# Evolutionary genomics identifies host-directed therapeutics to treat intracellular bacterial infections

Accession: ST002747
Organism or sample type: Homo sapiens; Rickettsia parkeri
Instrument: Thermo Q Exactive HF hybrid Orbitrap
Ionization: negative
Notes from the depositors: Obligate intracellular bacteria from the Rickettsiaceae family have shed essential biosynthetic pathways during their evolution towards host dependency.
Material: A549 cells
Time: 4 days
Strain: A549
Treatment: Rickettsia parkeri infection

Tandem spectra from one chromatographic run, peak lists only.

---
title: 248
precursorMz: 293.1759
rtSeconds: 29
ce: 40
mz: [293.1767, 249.1868, 236.1048, 221.1542, 220.1465, 205.1216, 193.1590, 192.1155]
intensity: [21, 11, 76, 100, 55, 10, 16, 11]

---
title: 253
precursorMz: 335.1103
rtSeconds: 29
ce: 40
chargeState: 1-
mz: [303.0825, 301.7865, 288.2415, 261.2765, 196.0435, 132.0430, 58.0287]
intensity: [94, 56, 43, 48, 100, 51, 62]

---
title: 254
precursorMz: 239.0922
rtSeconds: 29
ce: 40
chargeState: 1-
mz: [239.0922, 223.0282, 207.0408, 195.1381, 162.1618, 151.1116, 139.0755, 111.0440, 87.0078, 59.0129, 57.0335]
intensity: [20, 13, 21, 100, 12, 31, 18, 22, 12, 26, 38]

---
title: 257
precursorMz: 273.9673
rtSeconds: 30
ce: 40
mz: [273.9671, 126.9038, 113.0576, 55.9225]
intensity: [66, 100, 10, 10]

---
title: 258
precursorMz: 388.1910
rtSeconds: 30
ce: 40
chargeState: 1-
mz: [388.1949, 357.9464, 312.1778, 301.7964, 189.0699, 183.1136, 99.0552, 71.0804, 67.0704, 59.0129]
intensity: [47, 45, 51, 100, 69, 53, 42, 40, 38, 37]

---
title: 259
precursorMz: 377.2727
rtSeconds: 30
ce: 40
mz: [301.7787, 225.9707, 68.9322, 59.0130]
intensity: [100, 74, 96, 70]

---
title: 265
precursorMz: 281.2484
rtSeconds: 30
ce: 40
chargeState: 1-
mz: [281.2484, 79.9560]
intensity: [100, 1]

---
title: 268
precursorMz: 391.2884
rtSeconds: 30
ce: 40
mz: [301.8040, 301.7712, 135.1640, 123.0151, 66.0765, 59.0125]
intensity: [8, 6, 5, 5, 5, 100]

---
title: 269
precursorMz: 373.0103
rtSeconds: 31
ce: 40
mz: [301.7796, 262.9169, 236.9405, 141.0154, 127.0005, 59.0127]
intensity: [35, 27, 28, 48, 69, 100]

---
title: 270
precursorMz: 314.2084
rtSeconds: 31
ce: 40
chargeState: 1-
mz: [301.7911, 257.6115, 154.1068, 129.1024, 75.4837, 63.1808, 63.1377, 50.6631]
intensity: [46, 36, 31, 100, 34, 28, 32, 31]

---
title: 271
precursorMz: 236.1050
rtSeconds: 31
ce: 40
mz: [236.1051, 192.1146, 184.2106, 177.0913, 148.0514, 132.0479, 79.9384]
intensity: [100, 39, 6, 44, 6, 8, 6]

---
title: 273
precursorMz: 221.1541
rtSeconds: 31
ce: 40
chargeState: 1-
mz: [221.1541, 205.1220, 164.0835, 140.9693, 111.0252, 59.0125]
intensity: [100, 2, 2, 2, 2, 8]
